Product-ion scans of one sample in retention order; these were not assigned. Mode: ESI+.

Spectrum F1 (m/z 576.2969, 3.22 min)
strong (>30%): 314.171 428.214 576.301
medium (5-30%): 217.131 229.155 245.128 315.172 331.161 363.178 419.721

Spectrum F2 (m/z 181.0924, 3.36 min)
strong (>30%): 125.070
medium (5-30%): 97.967 98.059 101.002 110.071 112.111 113.033 120.080 135.090 153.101

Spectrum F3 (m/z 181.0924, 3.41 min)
strong (>30%): 125.070
medium (5-30%): 98.059 112.112 121.075 122.083 135.091 153.102
weak (<5%): 107.059 113.033 120.078

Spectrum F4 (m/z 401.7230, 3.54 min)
strong (>30%): 147.076 244.129
medium (5-30%): 129.101 130.049 136.062 136.074 227.103 245.132 299.208 396.260

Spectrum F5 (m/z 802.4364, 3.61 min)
strong (>30%): 215.139 217.119 244.129 314.171 576.302 576.803 802.442
medium (5-30%): 147.076 504.246 559.324

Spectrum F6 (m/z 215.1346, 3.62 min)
strong (>30%): 110.070 118.064 120.081 140.050 167.060 185.072
medium (5-30%): 115.052 168.064 168.080 191.087

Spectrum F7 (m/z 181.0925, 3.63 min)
strong (>30%): 125.070
medium (5-30%): 95.070 98.059 107.060 115.052 121.075 122.082 135.092 140.107 153.101

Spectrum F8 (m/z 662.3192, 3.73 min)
strong (>30%): 203.102 229.118 244.129 300.155 332.145 333.148
medium (5-30%): 136.075 185.092 435.223 463.218

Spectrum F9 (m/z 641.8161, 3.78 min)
strong (>30%): 314.171 641.821
medium (5-30%): 217.118 244.128 269.107 315.174 380.172 397.166 485.240 485.741

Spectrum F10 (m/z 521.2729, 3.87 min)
strong (>30%): 244.129 521.276
medium (5-30%): 110.070 129.101 201.123 217.118 229.118 245.113 279.133 314.171

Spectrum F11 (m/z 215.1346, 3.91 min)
strong (>30%): 120.080
medium (5-30%): 98.058 103.053 110.071 121.083 128.058 129.102 140.048 167.061 191.087

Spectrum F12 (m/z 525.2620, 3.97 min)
strong (>30%): 110.070 244.129
medium (5-30%): 129.101 147.076 213.124 217.118 227.111 245.132 314.171
weak (<5%): 130.049

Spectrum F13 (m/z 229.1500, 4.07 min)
strong (>30%): 154.065 181.076
medium (5-30%): 103.053 105.068 110.070 125.070 127.053 155.059 182.080 199.086

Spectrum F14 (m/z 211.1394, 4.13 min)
strong (>30%): 98.059 114.090 138.127 154.073 183.149
medium (5-30%): 127.086 137.070 153.065 155.078 155.154

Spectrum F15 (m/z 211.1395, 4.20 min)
strong (>30%): 98.059 114.090 138.127 154.073 183.149
medium (5-30%): 127.086 137.070 153.066 155.078 155.154

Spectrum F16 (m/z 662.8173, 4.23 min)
strong (>30%): 662.822
medium (5-30%): 110.071 116.070 203.103 231.097 244.129 346.124 415.218 605.292 605.793

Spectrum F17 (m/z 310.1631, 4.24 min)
strong (>30%): 104.052 244.165
medium (5-30%): 120.080 129.101 130.086 147.112 217.133 226.155 245.129 245.168

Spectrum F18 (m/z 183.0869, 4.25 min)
strong (>30%): 115.054
medium (5-30%): 116.055 140.049 142.065 154.065 168.068
weak (<5%): 128.059 129.069 141.055 181.077

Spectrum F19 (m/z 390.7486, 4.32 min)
strong (>30%): 147.076 244.129
medium (5-30%): 129.102 130.049 181.134 183.149 201.123 227.103 245.132 341.255

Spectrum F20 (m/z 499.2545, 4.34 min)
strong (>30%): 217.118 244.129 314.171 474.210
medium (5-30%): 187.107 211.144 328.680 387.202 390.752 490.254

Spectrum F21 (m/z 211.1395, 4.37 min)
strong (>30%): 98.059 114.090 138.127 154.073
medium (5-30%): 110.059 127.086 153.066 155.154 183.149 194.117

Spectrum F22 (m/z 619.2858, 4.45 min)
strong (>30%): 244.129 341.182
medium (5-30%): 147.076 245.130 251.121 279.116 342.185
weak (<5%): 120.080 126.055 183.149

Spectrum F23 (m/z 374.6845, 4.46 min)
strong (>30%): 167.081 185.092 233.095 244.165
medium (5-30%): 104.052 147.112 215.085 217.133 245.149 245.168

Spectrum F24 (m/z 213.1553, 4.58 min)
strong (>30%): 98.058 114.090 120.081 138.127 167.062 183.148 211.142
medium (5-30%): 99.064 110.071 153.065

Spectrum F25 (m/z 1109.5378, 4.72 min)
strong (>30%): 229.155 314.171 553.334 576.350 635.339
medium (5-30%): 230.157 315.173 554.338 562.290 636.342

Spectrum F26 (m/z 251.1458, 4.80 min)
strong (>30%): 110.070 120.080
medium (5-30%): 98.058 103.054 104.054 121.084 122.086 129.101 155.076 156.077

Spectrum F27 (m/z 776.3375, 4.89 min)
strong (>30%): 203.102 230.113 244.129 245.113 318.129 489.232
medium (5-30%): 217.133 226.118 243.134 428.213

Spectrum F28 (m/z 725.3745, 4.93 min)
strong (>30%): 212.103 244.129 284.124 514.287
medium (5-30%): 229.155 286.176 316.150 397.208 440.250 497.272

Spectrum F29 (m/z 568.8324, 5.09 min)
strong (>30%): 230.113
medium (5-30%): 213.087 231.116 568.837
weak (<5%): 129.101 226.118 329.182 468.245

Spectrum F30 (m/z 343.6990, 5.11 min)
strong (>30%): 142.097 214.130 229.154
medium (5-30%): 112.086 116.070 120.080 156.094 169.108 197.103 311.183

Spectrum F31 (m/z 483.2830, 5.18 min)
strong (>30%): 215.139
medium (5-30%): 183.149 211.144 216.142 308.197 316.187 417.740 474.282
weak (<5%): 229.155 483.286

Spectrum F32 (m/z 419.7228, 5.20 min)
strong (>30%): 230.113
medium (5-30%): 116.070 155.081 183.149 213.087 217.134 231.116 245.128 337.223 365.218

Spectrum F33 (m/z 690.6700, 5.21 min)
strong (>30%): 331.161 428.214 690.676
medium (5-30%): 120.080 212.139 323.171 429.217 485.238 682.351 688.365

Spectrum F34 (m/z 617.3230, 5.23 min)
strong (>30%): 244.129 341.182 617.329
medium (5-30%): 120.080 211.144 273.133 316.187 326.207 332.145 342.185

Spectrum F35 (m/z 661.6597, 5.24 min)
strong (>30%): 659.338
medium (5-30%): 244.129 341.182 344.181 345.184 491.250 661.665
weak (<5%): 169.097 227.102 544.275

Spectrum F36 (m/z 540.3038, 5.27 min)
strong (>30%): 200.139 215.139
medium (5-30%): 201.142 216.142 228.134 308.197 316.187 417.740 418.241 426.745

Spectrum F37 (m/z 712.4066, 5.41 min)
strong (>30%): 712.412
medium (5-30%): 141.102 183.124 217.134 223.119 229.154 245.128 326.208 439.245 440.249

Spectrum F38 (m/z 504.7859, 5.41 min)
strong (>30%): 230.113
medium (5-30%): 116.070 173.128 213.087 226.119 229.155 231.116 468.246
weak (<5%): 339.202 401.235

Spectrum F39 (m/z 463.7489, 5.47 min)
strong (>30%): 245.113
medium (5-30%): 101.070 169.133 197.128 227.103 229.154 246.117 455.264
weak (<5%): 116.070 342.182

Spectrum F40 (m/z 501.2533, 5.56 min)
strong (>30%): 230.113
medium (5-30%): 116.070 213.087 229.098 229.117 229.154 231.116 337.224 365.217
weak (<5%): 183.149

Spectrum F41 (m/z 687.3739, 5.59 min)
strong (>30%): 110.070 223.155 229.154 251.150
medium (5-30%): 183.149 211.144 249.099 326.207 439.291 461.287

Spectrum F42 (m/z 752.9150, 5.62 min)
strong (>30%): 215.139 653.360
medium (5-30%): 216.142 316.186 340.161 453.245 635.350 638.349 654.364 689.431

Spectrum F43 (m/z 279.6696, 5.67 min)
strong (>30%): 220.088
medium (5-30%): 191.085 192.093 193.097 203.085 204.092 205.101 221.091 235.111
weak (<5%): 132.100

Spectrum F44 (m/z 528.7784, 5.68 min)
strong (>30%): 229.155
medium (5-30%): 116.070 127.086 155.081 186.124 214.119 219.133 230.158 302.151 376.223

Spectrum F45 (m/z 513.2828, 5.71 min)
strong (>30%): 245.113
medium (5-30%): 171.149 199.144 246.116 342.181 414.219 414.720 455.265
weak (<5%): 227.103 472.291

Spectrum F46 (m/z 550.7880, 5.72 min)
strong (>30%): 230.113
medium (5-30%): 136.075 213.087 231.116 235.144 263.139 337.223 365.218 419.727
weak (<5%): 245.128

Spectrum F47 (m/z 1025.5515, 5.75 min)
strong (>30%): 583.323 781.456 827.424 828.428 1025.556
medium (5-30%): 245.115 342.181 455.265 584.326 782.459

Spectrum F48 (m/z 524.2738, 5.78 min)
strong (>30%): 229.154 425.210 441.763
medium (5-30%): 171.149 230.158 425.711 426.213 442.265 461.270 470.274

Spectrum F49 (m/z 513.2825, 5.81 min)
strong (>30%): 245.113
medium (5-30%): 171.149 199.144 246.116 342.181 414.219 414.720 455.265
weak (<5%): 227.102 292.166

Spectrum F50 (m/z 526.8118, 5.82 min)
strong (>30%): 229.155 441.763 526.816
medium (5-30%): 230.157 425.210 425.710 442.265 442.767 461.270 470.274

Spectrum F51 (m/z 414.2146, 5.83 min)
strong (>30%): 116.069
medium (5-30%): 104.052 110.070 120.079 136.075 149.024 217.132 229.153 244.129 294.180

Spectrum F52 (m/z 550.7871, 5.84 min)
strong (>30%): 230.113
medium (5-30%): 116.070 136.075 211.144 231.116 235.144 263.139 326.207 337.223 365.218

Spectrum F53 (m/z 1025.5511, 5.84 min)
strong (>30%): 342.182 455.265 583.324 682.391 781.458 827.425 828.423 1025.556
medium (5-30%): 245.116 584.324

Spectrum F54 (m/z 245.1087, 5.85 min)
strong (>30%): 120.080 154.073
medium (5-30%): 98.059 103.052 110.069 121.081 153.123 198.100 203.087 231.067

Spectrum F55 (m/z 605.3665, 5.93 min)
strong (>30%): 116.070 217.133 245.128 340.132 360.191 459.206 487.201
medium (5-30%): 218.137 361.195 602.263

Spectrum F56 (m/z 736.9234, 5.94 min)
strong (>30%): 213.123
medium (5-30%): 116.070 183.149 214.126 215.138 217.134 229.155 245.128 326.207 360.192

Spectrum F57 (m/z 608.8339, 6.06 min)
strong (>30%): 230.114
medium (5-30%): 136.075 155.081 183.149 185.165 213.087 213.159 231.116 337.223 365.218

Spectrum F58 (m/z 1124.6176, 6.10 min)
strong (>30%): 583.323 781.457 926.489 927.492 1124.621
medium (5-30%): 342.181 344.182 455.265 584.326 782.460

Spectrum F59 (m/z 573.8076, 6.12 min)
strong (>30%): 474.744 475.246
medium (5-30%): 171.149 199.144 426.218 475.747 573.812
weak (<5%): 425.210 426.719 476.248

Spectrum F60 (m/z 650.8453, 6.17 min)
strong (>30%): 230.113
medium (5-30%): 173.128 201.123 231.116 244.129 300.192 337.223 365.218 463.254 594.324

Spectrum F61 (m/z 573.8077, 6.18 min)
strong (>30%): 474.744 475.246
medium (5-30%): 116.070 171.149 199.144 229.154 425.210 426.217 475.747 573.814

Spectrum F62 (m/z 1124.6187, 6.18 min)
strong (>30%): 342.182 455.266 583.323 781.457 926.490 927.493 1124.621
medium (5-30%): 344.182 584.326 782.460

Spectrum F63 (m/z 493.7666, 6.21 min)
strong (>30%): 116.070
medium (5-30%): 136.075 217.134 229.155 235.144 245.127 263.139 337.224 365.217 399.202

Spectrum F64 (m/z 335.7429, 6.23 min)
strong (>30%): 116.070 120.080 129.102 130.085 147.112 171.149 185.164 199.144 213.161 260.198

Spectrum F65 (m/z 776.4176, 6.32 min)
strong (>30%): 245.113
medium (5-30%): 230.114 246.117 331.161 583.325 626.350 707.407 725.418 726.421
weak (<5%): 296.196

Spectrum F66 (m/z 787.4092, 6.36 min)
strong (>30%): 116.069 215.138 229.155 230.114 244.129 245.113 326.206 787.418
medium (5-30%): 120.078 344.183

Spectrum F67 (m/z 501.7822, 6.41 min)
strong (>30%): 185.165 213.160 229.154 383.229
medium (5-30%): 136.075 230.157 245.129 286.175 376.223 399.201

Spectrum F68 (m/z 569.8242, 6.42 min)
strong (>30%): 245.114 358.198
medium (5-30%): 132.102 171.150 185.164 199.144 213.160 227.101 229.156 455.264

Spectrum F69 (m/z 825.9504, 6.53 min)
strong (>30%): 344.182 725.418
medium (5-30%): 227.103 230.114 331.161 345.185 583.324 626.351 707.405 726.420

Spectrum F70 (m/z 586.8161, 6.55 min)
strong (>30%): 116.069 120.081 166.086 171.149 227.103 229.154 245.114 342.181 392.182 583.325

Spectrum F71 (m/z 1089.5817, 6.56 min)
strong (>30%): 204.086 229.154 274.091 344.183 376.186 383.230 627.349
medium (5-30%): 201.122 261.124 1089.587

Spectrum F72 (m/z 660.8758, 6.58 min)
strong (>30%): 344.182
medium (5-30%): 101.070 197.128 199.108 227.102 296.197 345.185 395.266 583.323 660.880

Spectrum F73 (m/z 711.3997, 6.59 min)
strong (>30%): 344.182
medium (5-30%): 199.107 227.102 230.113 298.176 345.185 397.244 496.313 497.315 583.323

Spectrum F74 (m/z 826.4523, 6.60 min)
strong (>30%): 344.182 725.419
medium (5-30%): 227.102 229.155 230.114 244.130 345.184 583.324 626.348 726.422

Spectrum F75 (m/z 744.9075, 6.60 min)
strong (>30%): 229.155 437.204
medium (5-30%): 116.070 169.134 215.139 230.157 326.208 338.135 550.284 744.914

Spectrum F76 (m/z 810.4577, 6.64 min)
strong (>30%): 360.192
medium (5-30%): 263.138 361.194
weak (<5%): 200.138 215.139 229.154 245.113 264.142 362.196 459.262

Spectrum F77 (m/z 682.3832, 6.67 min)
strong (>30%): 230.114 360.191
medium (5-30%): 116.070 229.155 231.117 263.138 344.180 361.195 388.255 653.360

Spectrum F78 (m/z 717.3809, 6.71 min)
strong (>30%): 245.113 508.276
medium (5-30%): 246.116 381.213 409.208 509.280 583.323 584.327 607.344 608.348

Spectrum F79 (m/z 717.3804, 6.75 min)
strong (>30%): 245.113 508.276
medium (5-30%): 169.134 200.138 229.154 246.115 409.207 509.282 583.323 607.345

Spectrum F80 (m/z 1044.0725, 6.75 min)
strong (>30%): 245.113
medium (5-30%): 246.116 373.172 583.323 584.327 827.425 828.429
weak (<5%): 355.161 455.264 829.430

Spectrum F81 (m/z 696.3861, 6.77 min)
strong (>30%): 245.113
medium (5-30%): 200.139 228.134 246.116 414.218 580.837 583.323 584.326 630.372 696.390

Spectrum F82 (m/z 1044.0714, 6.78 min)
strong (>30%): 245.113
medium (5-30%): 246.116 373.172 583.324 584.327 827.425 828.428
weak (<5%): 342.181 455.264

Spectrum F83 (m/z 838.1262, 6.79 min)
strong (>30%): 245.113
medium (5-30%): 246.116 583.323 584.325 653.360 654.364 827.423 838.133
weak (<5%): 342.181 453.246

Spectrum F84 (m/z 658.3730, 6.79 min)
strong (>30%): 245.113
medium (5-30%): 246.116 414.219 455.265 474.281 523.816 524.318 573.348 573.851 583.323

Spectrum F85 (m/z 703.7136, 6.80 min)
strong (>30%): 200.139 228.134 245.113 425.210
medium (5-30%): 229.155 425.710 628.340 628.672 633.000 633.332

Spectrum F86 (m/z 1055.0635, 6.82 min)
strong (>30%): 200.139 245.113 941.004 941.502
medium (5-30%): 228.134 308.196 583.322 827.426 942.010 1055.069

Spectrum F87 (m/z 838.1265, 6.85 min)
strong (>30%): 245.113
medium (5-30%): 246.116 583.323 584.326 653.360 654.363 827.425 838.131
weak (<5%): 453.246 455.264

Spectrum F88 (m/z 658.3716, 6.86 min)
strong (>30%): 245.113
medium (5-30%): 246.116 414.220 455.263 523.815 524.318 573.350 573.852 583.323 584.328

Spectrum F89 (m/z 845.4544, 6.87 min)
strong (>30%): 245.113 843.395
medium (5-30%): 246.117 453.245 583.323 622.340 653.359 654.361 845.458
weak (<5%): 783.743

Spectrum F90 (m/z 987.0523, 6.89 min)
strong (>30%): 245.113
medium (5-30%): 246.116 342.181 373.173 583.322 584.325 827.425
weak (<5%): 355.161 455.264 828.428

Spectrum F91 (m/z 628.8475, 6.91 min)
strong (>30%): 116.069 120.080 229.155 326.204
medium (5-30%): 155.082 211.142 215.139 244.130 283.131 583.325

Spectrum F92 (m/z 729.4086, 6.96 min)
strong (>30%): 200.139 228.134 344.182 583.323 630.371
medium (5-30%): 227.102 463.753 580.837 630.873 729.415

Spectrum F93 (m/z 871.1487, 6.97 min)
strong (>30%): 344.181 653.360
medium (5-30%): 227.102 345.185 453.245 455.264 583.323 584.327 654.363 871.155

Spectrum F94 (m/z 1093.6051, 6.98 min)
strong (>30%): 344.182
medium (5-30%): 227.103 345.185 472.240 583.323 926.490 927.493
weak (<5%): 584.327 928.494 1093.611

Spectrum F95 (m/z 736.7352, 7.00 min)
strong (>30%): 200.139 228.134 245.113 344.182 474.743 475.247 666.023
medium (5-30%): 630.876 666.354 736.744

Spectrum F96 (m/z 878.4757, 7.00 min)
strong (>30%): 344.181
medium (5-30%): 227.102 345.184 453.244 583.321 653.361 654.363 671.873 672.374 878.483

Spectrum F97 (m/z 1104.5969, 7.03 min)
strong (>30%): 200.139 227.102 344.182
medium (5-30%): 228.134 245.113 345.185 583.323 991.037 991.539 1104.598

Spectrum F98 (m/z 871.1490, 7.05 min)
strong (>30%): 344.181
medium (5-30%): 227.103 345.185 453.246 583.323 584.325 638.349 653.360 654.360 871.154

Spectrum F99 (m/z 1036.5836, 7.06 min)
strong (>30%): 344.181
medium (5-30%): 199.108 227.102 229.118 342.182 345.185 455.265 583.324 926.489 927.493

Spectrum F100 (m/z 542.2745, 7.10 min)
strong (>30%): 116.070 136.075
medium (5-30%): 183.149 229.154 284.160 337.222 365.218 437.209 437.713 528.279

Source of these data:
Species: Photorhabdus or Xenorhabdus
Mass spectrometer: impact
Preparation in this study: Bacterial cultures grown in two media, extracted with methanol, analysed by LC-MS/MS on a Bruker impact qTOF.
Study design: A screen of 114 Photorhabdus and Xenorhabdus strains from Thailand, each extracted with methanol after growth in two different media. The aim is to profile the secondary metabolites of the strains.
Extract: methanol
Method: Bruker impact qTOF LC-MS/MS
Material: bacterial culture extract
Title: PhotoXeno Thai screen
Repository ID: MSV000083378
